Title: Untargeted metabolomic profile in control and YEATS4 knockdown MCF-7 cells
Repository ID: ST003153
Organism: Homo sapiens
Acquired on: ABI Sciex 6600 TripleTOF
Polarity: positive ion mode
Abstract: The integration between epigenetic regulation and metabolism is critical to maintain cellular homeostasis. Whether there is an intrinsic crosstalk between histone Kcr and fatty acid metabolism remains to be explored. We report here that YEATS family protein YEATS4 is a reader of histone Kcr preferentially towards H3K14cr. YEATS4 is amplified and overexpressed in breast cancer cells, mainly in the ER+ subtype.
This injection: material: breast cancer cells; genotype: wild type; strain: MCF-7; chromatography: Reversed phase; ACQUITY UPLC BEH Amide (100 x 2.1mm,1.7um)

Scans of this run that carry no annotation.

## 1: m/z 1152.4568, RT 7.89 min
{"masses": [85.0302,145.0533,163.0612,289.1074,325.1238,451.1588,487.1851,646.1841,649.2493,811.3066,973.3849,1073.2404,1135.4376,1152.4496],
 "heights": [3.3,3.3,6.7,3.3,70.9,3.3,100.0,3.3,82.7,53.9,30.7,22.2,25.3,8.4]}

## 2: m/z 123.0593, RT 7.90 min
{"masses": [41.0279,42.0350,52.0208,53.0394,78.0357,80.0511,82.0552,94.0706,96.0492,106.0323,123.0591],
 "heights": [8.5,62.8,4.2,10.6,44.7,100.0,8.5,6.4,4.2,4.2,16.7]}

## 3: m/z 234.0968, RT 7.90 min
{"masses": [56.0491,80.0511,83.0371,84.0467,123.0591],
 "heights": [7.3,6.7,3.7,12.5,100.0]}

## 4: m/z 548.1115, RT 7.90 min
{"masses": [136.0668,184.0866,200.9378,293.1113,314.9713,348.0989,394.9467,410.0359,428.0499,432.0280,437.1697,450.0245,529.9835,539.1204],
 "heights": [100.0,21.5,21.5,21.5,21.5,21.5,21.5,32.2,93.6,43.0,43.0,32.2,32.2,21.5]}

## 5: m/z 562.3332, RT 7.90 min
{"masses": [70.0442,84.0841,121.1567,129.1105,131.9396,156.0949,158.9541,166.9130,171.1189,182.0823,269.1384,462.7843,486.1271,562.3309],
 "heights": [11.9,23.9,11.9,23.9,11.9,11.9,11.9,11.9,11.9,23.9,23.9,23.9,23.9,100.0]}

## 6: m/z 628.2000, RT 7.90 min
{"masses": [68.0948,129.1042,148.0661,231.0522,243.1568,297.0923,426.1214,436.2769,453.2950,492.1445,538.1614,554.8508,555.1852,619.8666],
 "heights": [22.9,100.0,34.4,34.4,34.4,34.4,45.9,34.4,70.5,34.4,34.4,57.4,57.4,45.9]}

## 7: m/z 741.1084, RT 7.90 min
{"masses": [173.0657,183.1420,184.0809,188.9134,193.9671,213.2511,221.9054,234.1021,245.0451,428.0499,456.6644,508.0181,628.3596,628.8740],
 "heights": [12.5,12.5,12.5,12.5,12.5,12.5,12.5,12.5,12.5,24.9,24.9,24.9,100.0,24.9]}

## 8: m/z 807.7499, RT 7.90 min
{"masses": [70.0653,72.0830,74.0616,86.1000,102.0588,146.0670,174.0618,183.1535,227.1108,355.1906,398.9928,493.2114,644.4194,702.5937],
 "heights": [29.1,79.9,29.1,100.0,58.2,29.1,29.1,29.1,29.1,43.6,29.1,29.1,29.1,29.1]}

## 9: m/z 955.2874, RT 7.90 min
{"masses": [72.0818,675.7180,676.0505,708.7311,709.0641,709.3973,731.7449,737.7486,738.0807,755.4083,755.7599,756.4168,785.0928,785.4276],
 "heights": [41.5,51.8,41.5,41.5,51.8,51.8,41.5,31.1,31.1,73.3,81.5,31.1,96.6,100.0]}

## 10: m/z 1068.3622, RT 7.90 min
{"masses": [675.7107,709.3973,755.7290,785.4433,851.8083,937.4988,939.3716,955.2765,955.3981,955.5241,955.6588,955.7805,1013.0661,1057.7927],
 "heights": [40.0,40.0,40.0,40.0,40.0,40.0,40.0,60.0,60.0,80.0,40.0,40.0,40.0,100.0]}

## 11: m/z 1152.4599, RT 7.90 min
{"masses": [163.0609,325.1232,487.1812,649.2447,811.3052,973.3615,1135.4169,1152.4716],
 "heights": [8.4,71.8,100.0,90.3,62.8,36.0,28.3,6.9]}

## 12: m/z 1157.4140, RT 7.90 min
{"masses": [184.0752,203.0791,217.8398,325.1232,487.1843,489.1841,649.2339,712.5187,811.3093,973.3702,1135.4310,1152.4381,1153.8412,1157.4004],
 "heights": [2.9,1.0,1.0,4.8,5.7,1.9,6.2,1.9,5.6,8.6,4.8,2.9,1.9,100.0]}
